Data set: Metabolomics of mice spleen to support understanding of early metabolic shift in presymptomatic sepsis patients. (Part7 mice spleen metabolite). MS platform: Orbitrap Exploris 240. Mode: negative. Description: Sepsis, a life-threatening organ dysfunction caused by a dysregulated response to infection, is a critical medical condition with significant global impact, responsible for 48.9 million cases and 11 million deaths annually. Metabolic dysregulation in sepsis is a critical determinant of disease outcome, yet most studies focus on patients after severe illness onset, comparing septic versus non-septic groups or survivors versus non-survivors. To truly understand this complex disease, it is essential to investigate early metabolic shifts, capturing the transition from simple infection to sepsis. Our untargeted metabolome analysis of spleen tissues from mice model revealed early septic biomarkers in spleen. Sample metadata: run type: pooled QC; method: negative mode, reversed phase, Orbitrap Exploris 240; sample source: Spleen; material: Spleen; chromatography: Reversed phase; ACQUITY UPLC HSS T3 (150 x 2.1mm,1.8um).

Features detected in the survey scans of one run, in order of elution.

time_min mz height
2.72 334.838 5.5e4
2.73 180.900 2.0e5
2.73 134.988 1.1e5
2.73 248.887 6.3e4
2.73 193.877 6.0e4
2.73 149.887 5.5e4
2.78 367.071 6.4e4
2.78 412.069 6.1e4
2.81 207.837 4.1e5
2.81 205.840 3.9e5
2.81 163.847 1.6e5
2.81 161.850 1.6e5
2.81 123.902 1.4e5
2.81 187.874 1.3e5
2.81 209.834 1.3e5
2.81 100.934 1.0e5
2.81 148.879 6.5e4
2.84 89.024 3.7e5
2.90 322.045 1.4e5
2.92 102.934 7.4e4
2.94 308.162 1.7e5
2.97 263.071 1.3e5
2.99 511.793 1.3e5
3.00 260.125 4.3e5
3.00 102.949 3.3e5
3.03 317.126 6.1e4
3.05 344.031 9.0e4
3.05 334.003 6.1e4
3.08 311.974 3.7e5
3.08 286.026 1.5e5
3.08 275.997 1.0e5
3.08 277.005 8.1e4
3.08 474.142 7.2e4
3.08 289.034 6.6e4
3.08 464.113 6.5e4
3.08 432.964 5.8e4
3.09 287.034 1.0e5
3.09 238.858 6.6e4
3.15 153.913 1.3e5
3.16 116.929 2.0e5
3.16 219.863 1.3e5
3.16 129.936 1.3e5
3.16 233.930 1.2e5
3.16 100.934 1.1e5
3.16 465.787 1.0e5
3.16 213.873 8.8e4
3.16 293.885 8.0e4
3.16 303.913 6.9e4
3.16 169.907 5.9e4
3.18 199.899 1.8e5
3.18 189.871 1.0e5
3.18 238.875 9.9e4
3.18 133.907 9.7e4
3.18 656.715 7.5e4
3.18 265.890 7.4e4
3.18 248.904 7.2e4
3.18 144.923 6.6e4
3.18 220.909 6.4e4
3.18 143.884 5.9e4
3.18 173.926 5.9e4
3.18 352.854 5.8e4
3.20 102.934 8.0e4
3.23 288.157 1.0e5
3.24 102.949 3.3e5
3.24 322.045 1.4e5
3.25 304.145 1.6e5
3.28 307.856 1.3e5
3.29 338.859 7.3e4
3.31 102.949 3.8e5
3.31 336.859 2.3e5
3.31 239.903 1.5e5
3.31 230.115 8.2e4
3.31 308.864 6.2e4
3.34 387.001 2.3e5
3.34 366.943 2.3e5
3.34 288.084 1.9e5
3.34 376.972 1.9e5
3.34 276.102 1.6e5
3.35 278.055 8.0e4
3.36 160.842 3.2e5
3.36 249.091 2.1e5
3.36 128.878 1.3e5
3.36 339.838 8.7e4
3.44 439.097 9.2e4
3.44 453.786 6.3e4
3.49 244.130 3.4e5
3.49 123.878 7.1e4
3.49 302.147 6.8e4
3.53 203.104 3.5e5
3.55 318.016 3.6e5
3.55 307.987 3.0e5
3.55 297.958 2.7e5
3.55 299.955 1.7e5
3.55 272.010 1.0e5
3.55 273.018 8.6e4
3.55 261.981 8.4e4
3.55 129.103 7.4e4
3.55 197.808 6.1e4
3.55 275.018 5.6e4
3.56 183.848 8.7e4
3.58 252.916 6.4e4
3.61 323.029 1.1e5
3.61 656.715 7.5e4
3.62 182.897 6.7e4
3.66 205.840 3.2e5
3.66 207.837 3.1e5
3.66 116.929 2.3e5
3.66 161.850 1.3e5
3.66 219.863 1.2e5
3.66 209.834 1.1e5
3.66 238.875 8.1e4
3.66 213.873 7.2e4
3.66 293.885 6.5e4
3.66 143.884 5.9e4
3.66 265.890 5.4e4
3.67 163.847 1.3e5
3.67 187.874 1.3e5
3.67 189.871 8.6e4
3.73 197.902 4.3e5
3.73 223.902 1.0e5
3.73 129.867 1.0e5
3.75 275.919 7.3e4
3.76 494.790 7.7e4
3.77 389.053 6.2e4
3.79 165.005 8.8e4
3.81 596.882 9.6e4
3.82 102.949 3.5e5
3.82 128.878 1.5e5
3.82 303.972 6.9e4
3.83 276.018 5.0e5
3.83 231.020 3.8e5
3.83 265.989 3.4e5
3.83 316.109 2.8e5
3.83 264.981 2.5e5
3.83 474.092 2.4e5
3.83 126.881 2.2e5
3.83 428.086 2.1e5
3.83 491.194 1.9e5
3.83 284.026 1.8e5
3.83 350.070 1.8e5
3.83 433.948 1.7e5
3.83 445.188 1.4e5
3.83 220.991 1.3e5
3.83 255.960 1.3e5
3.83 321.015 1.2e5
3.83 358.104 1.1e5
3.83 273.015 9.0e4
3.83 266.978 8.4e4
3.83 389.003 8.3e4
3.83 257.957 8.3e4
3.83 421.948 7.9e4
3.83 333.976 7.2e4
3.83 344.006 6.7e4
3.83 288.995 6.3e4
3.83 219.983 6.1e4
3.83 287.987 6.1e4
3.83 681.971 5.6e4
3.83 352.067 5.5e4
3.83 306.080 5.5e4
3.84 342.997 1.8e5
3.84 254.952 8.7e4
3.84 392.945 6.5e4
3.84 332.968 5.9e4
3.92 656.715 7.4e4
3.93 453.786 5.5e4
3.95 197.902 4.7e5
3.95 207.837 3.5e5
3.95 205.840 3.4e5
3.95 163.941 1.9e5
3.95 199.899 1.5e5
3.95 219.863 1.5e5
3.95 153.912 1.4e5
3.95 187.874 1.3e5
3.95 161.850 1.3e5
3.95 163.847 1.2e5
3.95 223.902 1.1e5
3.95 129.867 1.1e5
3.95 189.871 1.1e5
3.95 209.834 1.0e5
3.95 221.842 9.4e4
3.95 133.907 9.3e4
3.95 213.873 9.2e4
3.95 238.875 9.1e4
3.95 248.904 7.6e4
3.95 293.885 7.5e4
3.95 275.919 7.0e4
3.95 265.890 7.0e4
3.95 91.912 6.8e4
3.95 252.916 6.6e4
3.95 303.913 6.6e4
3.95 123.878 6.5e4
3.95 148.879 6.1e4
3.95 169.907 5.9e4
3.97 129.936 1.5e5
3.97 219.845 1.4e5
3.97 179.936 1.4e5
3.97 100.934 1.3e5
3.97 144.923 7.1e4
3.97 143.884 6.9e4
3.97 173.926 6.5e4
3.99 294.110 1.2e5
4.01 353.060 1.5e5
4.01 399.065 9.9e4
4.01 606.945 8.8e4
4.01 274.859 8.2e4
4.02 275.044 1.9e5
4.02 241.083 1.4e5
4.02 331.078 1.3e5
4.02 444.011 1.2e5
4.02 189.040 1.2e5
4.02 294.088 1.1e5
4.02 339.838 8.0e4
4.02 265.015 5.9e4
4.02 283.077 5.8e4
4.03 380.224 4.5e5
4.03 102.949 3.4e5
4.03 286.081 3.1e5
4.03 426.230 2.8e5
4.03 126.881 2.5e5
4.03 276.052 1.9e5
4.03 128.878 1.6e5
4.03 332.031 1.5e5
4.03 427.183 1.3e5
4.03 494.218 1.3e5
4.03 379.218 1.1e5
4.03 322.003 1.1e5
4.03 425.224 7.5e4
4.03 277.041 6.7e4
4.03 432.011 6.3e4
4.03 336.235 6.1e4
4.03 448.212 6.0e4
4.04 160.842 3.1e5
4.04 284.066 1.4e5
4.04 172.868 1.2e5
4.04 189.858 6.3e4
4.05 164.836 1.1e5
4.05 187.861 9.6e4
4.05 138.907 7.8e4
4.05 153.900 7.2e4
4.05 183.848 7.0e4
4.05 248.887 5.9e4
4.06 326.830 8.3e4
4.06 98.907 5.5e4
4.09 219.863 9.1e4
4.09 238.875 6.3e4
4.12 160.893 1.4e5
4.12 343.994 9.9e4
4.12 190.888 7.0e4
4.14 342.997 1.9e5
4.14 101.941 1.4e5
4.14 389.003 9.6e4
4.14 158.908 7.2e4
4.14 332.969 6.5e4
4.14 213.918 5.9e4
4.15 264.981 2.7e5
4.15 321.015 2.2e5
4.15 143.935 1.3e5
4.15 596.882 1.2e5
4.15 273.015 1.2e5
4.15 266.978 9.9e4
4.15 370.162 8.1e4
4.15 254.952 7.6e4
4.16 166.051 1.2e5
4.16 681.971 1.0e5
4.16 475.095 8.1e4
4.17 102.949 3.9e5
4.17 433.948 3.1e5
4.17 421.948 1.4e5
4.17 306.080 1.1e5
4.17 352.067 1.0e5
4.17 608.122 7.8e4
4.17 229.025 7.1e4
4.17 303.972 5.9e4
4.18 255.960 2.4e5
4.18 559.181 2.2e5
4.18 404.109 1.8e5
4.18 363.107 1.8e5
4.18 369.115 1.5e5
4.18 507.037 1.4e5
4.18 387.943 8.6e4
4.18 263.994 7.8e4
4.18 767.060 7.5e4
4.18 807.302 6.3e4
4.18 429.092 6.1e4
4.18 314.094 5.7e4
4.19 284.026 5.3e5
4.19 358.104 3.7e5
4.19 350.070 3.5e5
4.19 377.151 3.4e5
4.19 852.300 2.5e5
4.19 232.029 2.0e5
4.19 317.021 1.9e5
4.19 130.087 1.8e5
4.19 351.078 1.8e5
4.19 462.240 1.6e5
4.19 248.023 1.6e5
4.19 219.983 1.6e5
4.19 257.957 1.5e5
4.19 519.038 1.5e5
4.19 489.199 1.4e5
4.19 344.006 1.3e5
4.19 481.165 1.2e5
4.19 274.023 1.2e5
4.19 937.389 1.1e5
4.19 103.920 1.1e5
4.19 288.995 1.1e5
4.19 230.012 9.9e4
4.19 89.941 9.6e4
4.19 722.213 9.5e4
4.19 443.193 9.1e4
4.19 401.198 8.9e4
4.19 256.031 8.6e4
4.19 293.008 8.4e4
4.19 508.184 8.0e4
4.19 87.925 8.0e4
4.19 222.988 7.8e4
4.19 592.127 7.6e4
4.19 314.114 7.5e4
4.19 377.089 7.2e4
4.19 396.076 6.5e4
4.19 217.004 6.3e4
4.19 331.146 6.2e4
4.19 278.966 6.0e4
4.19 282.030 5.9e4
4.19 221.999 5.4e4
4.20 219.081 4.2e5
4.20 220.991 2.2e5
4.20 246.056 5.8e4
4.21 235.076 2.9e5
4.21 403.087 2.0e5
4.21 419.082 1.1e5
4.21 373.076 6.7e4
4.22 89.024 4.5e5
4.22 474.092 3.6e5
4.22 428.086 2.5e5
4.22 317.998 1.7e5
4.22 307.969 9.2e4
4.22 333.976 7.6e4
4.22 392.945 7.1e4
4.22 532.220 5.7e4
4.24 447.131 1.8e5
4.24 342.997 1.5e5
4.24 349.868 1.2e5
4.24 389.003 8.4e4
4.24 287.987 5.8e4
4.25 125.873 2.4e5
4.25 362.042 1.8e5
4.25 352.013 1.5e5
4.25 159.894 1.1e5
4.25 187.861 7.6e4
4.25 190.888 6.5e4
4.25 317.045 5.7e4
4.26 341.984 8.2e4
4.26 187.109 6.9e4
4.27 360.062 1.6e5
4.27 365.043 5.6e4
4.28 130.051 4.0e5
4.28 274.973 2.9e5
4.28 234.956 1.7e5
4.28 264.945 1.2e5
4.28 88.040 1.2e5
4.28 279.954 1.1e5
4.28 380.886 9.2e4
4.28 136.028 8.0e4
4.28 236.929 7.1e4
4.28 516.925 7.0e4
4.28 325.959 7.0e4
4.28 302.942 6.1e4
4.28 292.026 5.5e4
4.28 470.919 5.4e4
4.29 587.353 1.6e5
4.30 217.083 2.3e5
4.30 173.093 9.0e4
4.31 117.019 2.0e5
4.31 234.928 7.2e4
4.31 185.057 7.0e4
4.31 762.413 5.7e4
4.33 229.874 2.1e5
4.33 197.902 2.0e5
4.33 808.419 1.5e5
4.33 179.936 9.3e4
4.33 257.914 8.9e4
4.33 134.988 8.2e4
4.33 231.871 8.1e4
4.33 161.894 7.8e4
4.33 221.947 7.0e4
4.33 303.913 6.4e4
4.33 223.902 6.3e4
4.33 199.899 6.2e4
4.33 163.847 6.0e4
4.33 129.867 5.6e4
4.34 215.868 5.1e5
4.34 125.873 4.6e5
4.34 127.870 2.8e5
4.34 219.845 1.3e5
4.34 205.840 1.3e5
4.34 221.842 9.1e4
4.34 511.793 6.0e4
4.34 161.850 5.5e4
4.34 465.787 5.5e4
